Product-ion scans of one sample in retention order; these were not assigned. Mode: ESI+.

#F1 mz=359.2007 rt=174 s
110.0730	13
116.0738	6
130.0879	6
156.1024	10
166.0609	28
183.1133	11
200.1391	8
201.1229	100
202.1285	6
213.1254	10
220.1073	13
229.1180	7
233.1383	14
261.1339	20
263.1351	7
267.1471	12
279.1452	15
295.1406	29

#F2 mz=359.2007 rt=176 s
110.0729	17
114.1297	9
116.0725	19
141.1013	11
156.1064	12
166.0615	32
183.1119	14
200.1392	21
201.1242	100
202.1275	11
213.1258	19
220.1021	13
221.1374	10
233.1393	22
261.1366	24
267.1452	15
279.1470	17
295.1408	38

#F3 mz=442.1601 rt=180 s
110.0749	2
120.0826	2
162.1153	2
166.0499	100
167.0534	10
178.0496	4
185.1699	2
186.0910	62
187.0951	10
204.0659	30
205.0708	4
221.0848	2
232.0612	5
232.0993	2
249.0870	3
249.1243	3
379.1235	5
380.1349	2

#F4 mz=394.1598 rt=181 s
110.0237	5
120.0813	4
138.0924	7
166.0490	31
166.0864	25
178.0517	8
192.0651	54
193.0652	11
194.0452	4
211.1103	3
218.0448	100
219.0457	10
232.0970	4
235.0715	19
236.0540	3
263.0662	13
331.1269	20
332.1323	4

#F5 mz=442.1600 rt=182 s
137.0648	8
147.0801	6
162.1126	7
166.0489	100
167.0535	23
178.0534	6
184.0721	7
186.0914	49
187.0948	13
204.0678	37
213.1249	25
217.1230	7
239.0901	10
250.0856	6
259.0737	7
266.0850	8
295.0984	7
297.1158	9

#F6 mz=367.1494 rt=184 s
120.0815	1
128.1076	2
144.1011	1
151.0393	5
162.0566	2
163.0398	2
173.1295	7
178.0473	5
190.0503	14
191.0511	2
192.0672	1
205.0607	1
208.0606	100
209.0646	13
218.0457	10
219.0467	1
232.1017	1
236.0543	3

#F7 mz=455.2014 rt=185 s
105.0714	4
119.0319	3
120.0821	7
130.0629	4
132.0811	50
133.0837	6
144.1007	3
178.0861	100
179.0894	11
180.0953	2
200.1410	4
250.1057	5
278.1006	18
279.1060	2
291.1696	6
296.1121	92
297.1132	12
455.1970	4

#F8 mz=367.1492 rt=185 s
137.0208	2
151.0406	4
173.1290	2
178.0484	5
179.0602	1
190.0502	18
191.0510	2
207.1122	1
208.0600	100
209.0625	13
211.1485	1
218.0454	10
219.0514	1
236.0516	2
365.1587	1

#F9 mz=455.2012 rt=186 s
105.0747	3
119.0749	3
120.0796	6
132.0808	55
133.0854	4
178.0866	100
179.0871	8
200.1384	6
201.1262	3
217.1718	3
250.1045	5
260.0941	3
278.1018	11
291.1657	3
296.1123	86
297.1169	12
298.1183	3
455.1979	3

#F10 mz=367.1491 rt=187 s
110.0692	3
120.0828	11
137.0230	2
144.0829	3
151.0396	4
161.0969	3
162.0547	2
166.0546	3
178.0475	6
179.0496	2
190.0498	21
191.0549	2
192.0664	3
207.1113	9
208.0603	100
209.0645	9
218.0453	13
234.1142	8

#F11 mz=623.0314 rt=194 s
269.9368	5
289.9427	7
331.9525	10
351.9589	9
353.9554	5
373.9651	4
393.9693	24
413.9761	16
415.9718	14
455.9866	19
457.9826	6
475.9921	23
477.9884	39
540.0054	100
541.0096	12
558.0170	33
559.0204	4
623.0322	89

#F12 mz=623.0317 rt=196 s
269.9370	4
289.9436	6
331.9533	11
333.9491	5
351.9598	9
353.9537	6
393.9700	23
413.9756	15
415.9711	12
455.9870	21
457.9829	7
475.9926	24
477.9882	40
478.9857	4
540.0054	100
541.0068	11
558.0163	33
623.0311	92

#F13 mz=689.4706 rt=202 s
114.1289	55
115.1320	5
175.1188	14
185.1012	9
261.1958	9
271.1464	3
288.2031	7
289.1905	19
293.1254	16
294.1289	3
357.2209	3
373.1352	3
401.2883	3
402.2720	36
403.2789	10
515.3578	22
516.3607	7
689.4706	100

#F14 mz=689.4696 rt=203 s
114.1285	53
115.1318	3
175.1199	13
185.1017	9
261.1958	10
271.1438	3
288.2017	9
289.1896	23
290.1933	4
293.1250	11
337.1060	3
357.2216	4
402.2757	35
403.2789	9
515.3568	17
516.3620	8
548.3609	3
689.4716	100

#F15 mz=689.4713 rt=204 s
114.1283	46
115.1278	7
165.0528	4
175.1180	10
185.1026	11
261.1941	8
288.2007	10
289.1915	21
290.1936	4
293.1257	5
294.1222	5
374.2800	3
402.2723	37
403.2788	6
515.3607	22
516.3492	6
548.3508	4
689.4665	100

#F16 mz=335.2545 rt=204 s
100.1137	26
101.1130	4
114.1285	100
115.1319	4
116.0717	5
128.1082	4
142.0878	2
158.0909	2
175.1194	22
176.1175	3
185.1030	12
199.1799	18
203.1024	2
227.1743	9
241.1909	3
271.1757	3
285.1885	5
302.2189	6

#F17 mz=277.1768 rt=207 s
117.0667	3
123.0456	6
145.0674	3
148.0395	3
149.0249	7
158.1155	3
166.0496	57
167.0688	3
178.0497	100
191.0861	3
192.0640	5
202.1058	4
215.1127	3
233.1290	3
234.1120	65
259.1663	3
260.1496	3
277.1786	35

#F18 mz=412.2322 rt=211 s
131.0881	8
132.1038	8
157.1030	9
159.0818	8
171.1137	10
175.0742	17
177.0901	8
189.1255	10
199.1128	14
203.0701	40
204.0726	11
217.1225	28
220.0966	29
221.0801	100
222.0855	15
227.1074	16
245.1167	35
263.1264	14

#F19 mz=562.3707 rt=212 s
100.1149	6
114.1293	15
120.0816	4
175.1187	9
178.0495	16
179.0529	4
185.1028	7
192.0641	10
233.1656	6
234.1121	100
235.1164	25
236.1174	3
280.1169	21
281.1217	5
285.2035	8
302.2229	4
388.2560	6
562.3680	16

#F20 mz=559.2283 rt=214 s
100.1156	3
114.1267	7
128.1458	2
178.0510	14
179.0535	4
192.0665	5
213.1235	3
221.0880	4
233.1666	5
234.1115	100
235.1162	14
268.0988	7
269.1000	2
278.1787	2
280.1180	21
281.1257	3
344.0866	4
352.7446	2

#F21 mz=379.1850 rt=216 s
143.0821	1
166.0491	10
167.0572	2
178.0491	14
204.0651	5
220.0612	9
220.0968	100
221.0591	1
221.1014	10
222.0744	4
232.0670	2
232.0993	2
234.1121	19
235.1150	5
237.1616	1
377.1875	1
377.2151	2

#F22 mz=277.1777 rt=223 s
123.0464	10
148.0401	8
149.0281	14
164.0333	11
165.0192	100
166.0517	59
167.0335	9
176.0339	9
178.0493	76
179.0562	10
192.0697	8
194.0425	15
222.0391	65
223.0425	9
232.0954	14
233.1021	12
233.1355	8
277.1764	14

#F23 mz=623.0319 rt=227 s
289.9419	6
331.9530	11
351.9587	8
353.9568	5
393.9696	20
395.9663	4
413.9766	15
415.9723	14
455.9861	18
457.9815	7
475.9928	21
477.9885	40
478.9874	4
540.0064	100
541.0085	11
558.0164	33
559.0200	5
623.0320	91

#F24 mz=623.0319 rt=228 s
287.9467	5
289.9411	6
291.9390	4
331.9538	12
333.9503	4
351.9593	9
353.9558	4
393.9706	23
413.9763	14
415.9729	14
455.9872	20
457.9831	7
475.9929	23
477.9883	39
540.0057	100
541.0095	13
558.0159	36
623.0320	97

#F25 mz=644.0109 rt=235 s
116.0708	8
144.0641	8
175.0758	7
199.1078	7
203.0690	9
245.1122	10
249.1203	7
271.1309	7
277.1769	9
289.1425	8
335.1481	100
363.1808	7
375.1750	8
379.2137	14
402.2840	7
403.2774	9
602.0211	22
622.0430	11

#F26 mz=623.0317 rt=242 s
213.1231	32
268.0963	29
269.0995	6
289.9433	8
296.0920	8
331.9530	11
351.9586	8
393.9702	22
413.9756	15
415.9720	14
455.9862	20
457.9830	7
475.9925	24
477.9873	39
540.0049	100
541.0091	12
558.0179	34
623.0321	94

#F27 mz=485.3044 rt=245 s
114.1284	100
115.1309	8
175.1194	12
185.1046	7
203.0692	7
217.1196	4
221.0807	21
231.0134	7
232.0191	6
233.0115	15
233.1644	12
245.1160	9
251.0669	4
261.1605	10
263.1279	9
374.2419	16
402.2761	4
455.2521	4

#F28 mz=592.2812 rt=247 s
100.1138	23
114.1280	100
147.0413	6
185.0955	13
213.1224	18
214.0766	6
233.1533	6
234.1624	7
241.0692	6
251.0641	7
287.0559	5
289.1880	15
337.1396	6
388.2521	17
389.2664	8
562.3716	32
563.3723	11
590.3205	7

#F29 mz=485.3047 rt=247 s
114.1289	100
115.1317	6
120.0825	5
175.1192	6
185.1032	5
199.1095	5
203.0736	5
221.0814	29
222.0875	4
233.1639	14
245.1162	7
261.1609	8
263.1247	4
288.2038	6
374.2424	16
375.2440	5
380.1514	5
455.2474	5

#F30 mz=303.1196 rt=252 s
95.0855	10
100.1138	9
124.1186	10
130.0576	9
139.1102	11
145.0980	10
147.1194	14
171.0845	15
178.0778	10
181.0617	10
227.1446	8
229.1234	10
231.1066	8
243.1080	8
256.1490	7
267.1741	13
275.1195	8
303.1176	100

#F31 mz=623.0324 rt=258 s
287.9476	4
289.9431	8
291.9375	4
331.9529	12
333.9489	4
351.9596	9
393.9696	23
413.9761	16
415.9716	16
455.9865	19
457.9826	7
475.9931	24
477.9887	38
478.9895	5
540.0054	100
541.0093	13
558.0164	33
623.0316	89

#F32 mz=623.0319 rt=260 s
269.9357	4
289.9435	6
331.9538	11
351.9591	6
373.9630	4
393.9700	22
413.9755	12
415.9722	15
455.9880	17
457.9824	5
475.9919	21
477.9888	37
478.9860	4
540.0067	95
541.0089	11
558.0165	30
559.0176	4
623.0327	100

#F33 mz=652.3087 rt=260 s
114.1293	2
147.0468	1
221.0831	2
245.1182	2
263.1233	1
267.1653	1
271.2148	1
293.1369	2
317.1741	3
339.0954	1
339.1544	7
351.1144	2
373.1355	4
616.3292	4
624.3101	3
626.3049	2
650.3533	2
652.3093	100

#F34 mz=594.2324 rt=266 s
175.0748	9
177.0915	5
199.1110	13
203.0698	35
203.1071	5
204.0726	5
217.1221	23
221.0800	99
221.1113	6
222.0831	13
227.1062	8
235.1333	7
245.1156	39
246.1181	6
263.1270	21
268.0959	100
269.0993	18
281.1388	6

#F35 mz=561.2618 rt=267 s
114.1313	11
128.1441	100
157.0994	9
177.0915	12
178.0498	18
203.0698	48
204.0726	15
214.1174	35
215.1727	18
217.1198	16
221.0808	79
234.1124	78
235.1175	9
245.1169	38
263.1276	17
303.2086	10
313.1854	14
416.2856	9

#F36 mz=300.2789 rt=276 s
123.1183	10
124.0828	7
136.0492	8
140.1425	100
174.0567	13
185.1358	8
197.1269	9
202.1075	23
209.1537	25
210.1544	7
225.1342	9
235.1634	13
246.1265	10
261.1854	12
263.1848	8
263.7426	9
275.1947	9
298.2710	11

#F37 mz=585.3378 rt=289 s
115.0404	3
123.1166	10
159.0660	12
176.0901	2
202.1069	12
216.1221	100
217.1283	10
221.0847	2
242.1408	4
298.2010	2
324.2162	9
325.2144	2
371.2176	15
372.2216	3
416.2281	2
538.3405	3
558.0155	6
585.3359	10

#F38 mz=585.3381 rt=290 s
102.0933	3
123.1172	8
124.1236	2
159.0652	11
176.0923	3
202.1050	4
216.1233	100
217.1250	15
218.1265	3
242.1351	3
324.2175	7
325.2180	3
337.0910	2
371.2210	6
372.2284	3
558.0275	4
583.2505	2
585.3346	10

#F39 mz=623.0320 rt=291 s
289.9409	7
291.9377	5
331.9522	12
351.9591	10
353.9566	4
373.9658	5
393.9714	22
413.9754	15
415.9711	13
455.9852	20
457.9831	6
475.9922	21
477.9886	36
478.9892	5
540.0049	100
541.0059	12
558.0157	32
623.0317	97

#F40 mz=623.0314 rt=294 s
287.9482	5
289.9434	6
331.9535	11
351.9598	7
353.9543	4
373.9647	4
393.9700	22
413.9771	13
415.9717	14
455.9877	20
457.9801	6
475.9922	22
477.9885	37
478.9879	5
540.0059	97
541.0084	12
558.0163	34
623.0320	100

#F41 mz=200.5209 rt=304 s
117.0747	5
123.1214	5
131.0488	5
140.1399	9
144.0576	26
145.0661	54
145.1008	15
146.0684	5
153.0885	5
155.0628	7
155.0841	4
157.0632	4
158.0721	24
161.0904	4
173.0962	100
174.0961	9
186.1033	6
193.1210	5

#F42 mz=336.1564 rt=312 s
95.0876	2
105.0748	2
123.1151	12
124.1128	54
125.1159	8
136.0533	100
137.0565	5
138.0504	36
147.0854	2
147.1051	2
162.0650	3
167.0685	2
179.0221	3
213.1619	2
242.1407	9
279.1395	2
293.1024	4
336.1578	2

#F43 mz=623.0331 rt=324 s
269.9376	4
289.9435	6
291.9382	5
331.9538	10
351.9606	8
353.9551	5
393.9697	19
413.9757	14
415.9714	15
455.9861	20
457.9828	6
475.9931	20
477.9897	37
478.9857	5
540.0054	94
541.0079	13
558.0154	32
623.0311	100

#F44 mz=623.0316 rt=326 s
269.9378	4
289.9419	5
290.9268	4
331.9530	11
351.9590	7
353.9558	4
393.9695	20
413.9769	13
415.9717	14
455.9867	19
457.9821	6
475.9924	21
477.9897	36
478.9866	5
540.0059	100
541.0090	12
558.0153	34
623.0318	93

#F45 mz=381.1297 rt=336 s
109.1047	7
133.9679	9
157.0679	7
157.1009	10
159.1182	7
184.0692	6
197.1343	8
202.0838	8
227.2040	6
257.2195	9
259.0479	8
274.1431	7
310.1698	6
329.9426	6
337.1996	6
367.2417	6
373.2211	9
381.1302	100

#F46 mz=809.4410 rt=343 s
128.0713	7
185.0936	3
229.1139	4
257.1129	97
258.1158	12
266.1476	5
284.1600	16
314.1648	2
328.1855	11
356.1806	100
357.1837	17
358.1838	3
369.2139	16
370.2026	6
441.2329	50
442.2384	14
443.2411	2
455.2485	4

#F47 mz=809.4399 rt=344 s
256.1298	39
257.1132	100
258.1169	15
271.1353	7
284.1610	14
328.1831	11
341.2133	5
353.2214	7
355.1956	33
356.1811	98
357.1839	19
369.2169	14
370.1958	37
371.2014	6
440.2504	17
441.2362	41
442.2412	13
455.2500	20

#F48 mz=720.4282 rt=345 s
201.1608	88
256.1273	53
257.1122	100
271.1279	74
284.1611	26
324.2253	30
355.1966	39
356.1792	55
369.2124	62
370.1976	78
384.2123	77
395.2664	25
409.2786	43
410.2795	26
441.2421	40
455.2505	67
469.2738	24
617.3996	39

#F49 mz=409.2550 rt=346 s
107.0899	3
139.0358	6
169.0469	12
183.0620	6
186.1255	3
211.0962	4
225.1096	6
259.1705	4
269.1273	3
276.2318	4
280.1652	8
281.1355	100
282.1399	12
294.2379	3
321.1691	3
339.2268	3
350.2522	3
409.2552	11

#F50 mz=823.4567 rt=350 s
142.0872	12
185.0915	4
257.1138	10
266.1479	3
271.1277	100
272.1292	13
284.1603	18
285.1637	3
314.1692	5
342.2014	11
343.2046	3
356.1773	6
369.2129	19
370.1968	100
371.2003	18
441.2339	3
455.2501	57
456.2531	15

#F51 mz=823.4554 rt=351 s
128.0722	5
142.0862	5
257.1126	66
258.1165	8
266.1469	4
271.1293	49
272.1295	7
284.1601	16
342.2010	11
343.2033	3
356.1812	5
369.2106	19
370.1968	100
371.1990	23
384.2127	7
455.2481	56
456.2510	12
469.2643	5

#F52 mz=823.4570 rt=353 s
102.0563	3
128.0712	7
185.0920	3
257.1128	93
258.1156	12
266.1499	4
270.1454	3
271.1306	2
284.1602	15
342.2014	18
343.2040	4
369.2115	20
370.1963	100
371.1998	18
372.2019	2
455.2487	62
456.2523	16
457.2559	3

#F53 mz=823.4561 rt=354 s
102.0565	3
128.0709	6
185.0920	3
257.1124	100
258.1155	12
266.1486	4
271.1271	2
284.1598	14
285.1605	2
328.1854	2
342.2014	17
343.2029	3
369.2125	16
370.1962	94
371.1987	17
372.2024	3
455.2490	52
456.2522	12

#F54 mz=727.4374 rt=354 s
201.1592	35
215.1757	9
257.1127	89
258.1162	14
271.1290	10
342.2016	17
356.1815	9
369.2136	19
370.1969	100
371.2006	24
384.2145	9
409.2789	11
441.2344	9
455.2488	91
456.2530	23
469.2643	9
631.4154	67
632.4185	25

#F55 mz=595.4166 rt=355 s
101.0713	6
169.1352	37
183.1482	27
187.1477	9
197.1279	64
201.1599	33
211.1438	57
212.1458	9
270.1439	19
271.1291	7
310.2112	100
311.2122	19
324.2310	31
369.2156	7
383.2238	9
395.2661	30
396.2797	6
409.2765	9

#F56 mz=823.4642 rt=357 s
128.0673	6
256.1290	100
257.1130	67
258.1184	10
271.1289	35
272.1334	7
284.1599	18
341.2137	15
342.1999	13
369.2117	95
370.1962	73
371.1978	20
384.2103	17
454.2655	50
455.2549	50
456.2521	10
469.2639	10
470.2660	7

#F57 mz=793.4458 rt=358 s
104.1070	2
128.0714	7
169.0990	6
257.1129	88
258.1160	12
268.1642	19
269.1696	4
314.1694	2
328.1869	14
329.1870	2
353.2165	14
354.2198	2
356.1801	100
357.1833	18
358.1859	3
370.1943	2
441.2332	47
442.2343	9

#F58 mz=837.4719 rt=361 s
102.0559	4
142.0863	10
185.0916	3
257.1127	5
266.1487	4
271.1281	100
272.1318	13
284.1605	14
328.1871	4
356.2174	13
369.2124	16
370.1986	6
384.2115	86
385.2153	16
386.2176	3
455.2506	3
469.2650	52
470.2675	13

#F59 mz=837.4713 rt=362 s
142.0874	10
185.0928	4
257.1120	10
266.1494	5
270.1438	14
271.1286	100
272.1319	11
284.1614	12
356.2181	12
369.2128	13
370.1972	8
383.2276	15
384.2127	77
385.2155	15
455.2492	4
468.2803	10
469.2650	46
470.2684	13

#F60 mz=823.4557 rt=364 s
102.0559	3
128.0714	7
257.1130	100
258.1161	12
266.1486	4
271.1270	2
284.1602	14
285.1635	3
328.1867	2
342.2006	20
343.2035	3
369.2118	15
370.1965	99
371.1997	18
372.2015	2
455.2487	64
456.2503	15
457.2551	3

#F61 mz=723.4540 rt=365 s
201.1584	12
211.1437	12
215.1745	23
257.1133	71
271.1283	29
284.1596	16
324.2276	25
342.2003	12
369.2125	50
370.1971	100
371.2001	21
384.2124	16
409.2809	46
410.2810	11
455.2483	61
456.2525	24
469.2657	13
632.4181	11

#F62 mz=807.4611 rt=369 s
102.0563	3
128.0710	6
169.0970	6
257.1127	97
258.1154	13
268.1642	20
269.1674	3
342.2012	18
343.2050	4
353.2173	17
354.2203	4
369.2133	3
370.1961	100
371.1989	19
372.2017	3
455.2483	62
456.2507	15
457.2531	3

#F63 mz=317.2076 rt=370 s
109.0995	6
110.1049	7
133.1000	8
146.1072	7
166.0124	7
181.0336	6
181.0535	6
181.9957	9
184.0969	8
191.0576	6
193.0928	7
217.0316	8
229.1089	7
258.1764	6
260.0494	6
283.2040	6
300.2693	7
317.2061	100

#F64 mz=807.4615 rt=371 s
128.0717	9
256.1286	58
257.1126	100
258.1151	10
268.1647	26
269.1709	7
271.1287	11
341.2196	7
342.2016	15
343.2053	5
353.2181	17
354.2180	5
369.2123	56
370.1961	83
371.2011	18
454.2667	35
455.2497	48
456.2536	15

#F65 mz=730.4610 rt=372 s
142.0868	11
211.1444	12
215.1752	31
257.1136	12
271.1282	100
272.1326	15
284.1606	20
324.2268	38
356.2172	14
369.2130	59
370.2070	17
384.2122	94
385.2155	20
409.2807	63
410.2827	17
469.2650	77
470.2685	20
692.4344	16

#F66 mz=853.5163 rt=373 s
256.1280	23
296.1964	23
355.1984	44
381.2483	38
382.2529	9
440.2487	77
441.2531	18
442.2619	14
509.3076	21
568.3094	13
612.4088	100
613.4108	35
653.3632	53
654.3640	19
666.4198	13
724.3985	24
809.4533	30
810.4550	15

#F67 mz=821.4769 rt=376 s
142.0871	10
169.0978	6
257.1135	3
268.1647	19
269.1685	3
271.1285	100
272.1313	14
328.1864	4
353.2176	16
354.2206	3
356.2170	12
357.2218	3
370.1966	4
384.2121	94
385.2153	19
386.2164	3
469.2650	62
470.2681	16

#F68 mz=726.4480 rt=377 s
201.1599	30
215.1752	13
257.1130	45
271.1280	98
272.1320	13
353.2177	20
370.1961	55
384.2116	100
385.2145	18
409.2820	12
455.2483	54
456.2545	11
469.2643	94
470.2665	23
631.4147	80
632.4183	28
645.4269	24
646.4365	13

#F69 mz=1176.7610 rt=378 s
257.1129	4
324.2273	4
342.2021	2
370.1963	16
371.1992	3
409.2793	16
410.2808	4
469.2650	44
470.2675	13
471.2699	3
483.2816	2
554.3174	100
555.3212	31
556.3252	5
568.3327	6
877.5427	2
962.5955	9
963.6000	5

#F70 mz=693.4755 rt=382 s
184.0750	1
480.2697	1
481.2696	1
579.3296	2
674.4158	1
693.4766	100

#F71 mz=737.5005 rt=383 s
142.0892	6
183.1505	2
211.1432	4
215.1732	3
229.1877	2
257.1136	5
271.1293	24
272.1312	4
284.1618	6
324.2266	4
356.2226	3
369.2143	7
383.2232	2
384.2115	15
409.2761	5
423.2919	2
469.2626	5
737.5018	100

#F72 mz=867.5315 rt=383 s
256.1288	18
296.1965	19
355.1969	45
381.2484	28
440.2495	82
441.2520	20
442.2643	19
509.3067	16
568.3087	16
626.4234	100
627.4266	34
666.4186	11
667.3781	68
668.3815	24
669.3878	12
738.4142	21
823.4689	29
824.4738	12

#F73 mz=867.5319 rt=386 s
256.1284	32
296.1973	32
355.1967	68
381.2495	48
440.2503	80
441.2522	25
442.2646	25
454.2657	50
509.3060	22
612.4092	21
626.4233	100
627.4272	32
648.4033	23
667.3795	65
668.3806	26
681.3931	17
738.4165	28
823.4705	29

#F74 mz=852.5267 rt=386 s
256.1293	24
296.1961	32
355.1972	58
381.2487	46
426.2717	17
440.2496	83
441.2520	22
454.2658	19
509.3082	28
612.4088	31
626.4240	100
627.4277	35
650.4230	16
653.3627	60
654.3661	21
667.3783	17
724.3986	27
809.4534	30

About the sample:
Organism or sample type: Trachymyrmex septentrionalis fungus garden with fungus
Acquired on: maXis
This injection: strain: JKS1884; material: fungus garden; method: C18 reverse phase, ESI positive, maXis Q-TOF; extract: dichloromethane-methanol 2:1
Dataset: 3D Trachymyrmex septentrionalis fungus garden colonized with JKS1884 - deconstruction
